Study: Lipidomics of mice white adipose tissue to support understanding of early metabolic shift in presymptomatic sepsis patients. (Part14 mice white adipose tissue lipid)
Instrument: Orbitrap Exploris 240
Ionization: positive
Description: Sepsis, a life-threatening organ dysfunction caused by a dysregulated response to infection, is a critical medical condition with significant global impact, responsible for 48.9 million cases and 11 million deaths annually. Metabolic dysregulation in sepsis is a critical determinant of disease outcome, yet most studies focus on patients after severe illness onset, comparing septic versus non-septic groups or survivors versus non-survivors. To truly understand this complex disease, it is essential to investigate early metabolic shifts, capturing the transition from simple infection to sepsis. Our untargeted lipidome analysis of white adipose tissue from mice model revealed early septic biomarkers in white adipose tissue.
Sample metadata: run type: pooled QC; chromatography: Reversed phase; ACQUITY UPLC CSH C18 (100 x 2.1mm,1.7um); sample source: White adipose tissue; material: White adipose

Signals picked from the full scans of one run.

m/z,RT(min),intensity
285.010,14.21,2.8e6
837.682,14.21,2.5e6
323.586,14.21,1.6e6
324.346,14.21,1.6e6
415.036,14.21,1.3e6
225.043,14.21,1.0e6
1309.385,14.21,9.0e5
445.120,14.22,8.6e5
1359.315,14.23,3.5e6
1191.261,14.23,1.1e6
638.572,14.24,6.3e6
1283.364,14.24,4.0e6
1356.317,14.24,2.6e6
643.526,14.24,2.4e6
828.693,14.24,1.7e6
1146.331,14.24,1.6e6
1446.378,14.24,1.5e6
1412.379,14.24,1.4e6
1151.310,14.24,1.2e6
870.696,14.24,1.0e6
1204.373,14.24,8.6e5
850.251,14.24,8.1e5
664.457,14.24,7.8e5
1102.307,14.24,7.5e5
982.259,14.24,7.3e5
699.553,14.25,6.6e6
635.501,14.25,4.8e6
844.679,14.25,3.8e6
1160.346,14.25,3.7e6
750.661,14.25,3.7e6
722.629,14.25,2.4e6
715.527,14.25,2.2e6
736.645,14.25,2.2e6
1308.300,14.25,1.5e6
763.585,14.25,1.5e6
687.515,14.25,1.2e6
597.545,14.25,1.1e6
1276.411,14.25,8.4e5
313.274,14.25,7.4e5
850.674,14.25,6.6e5
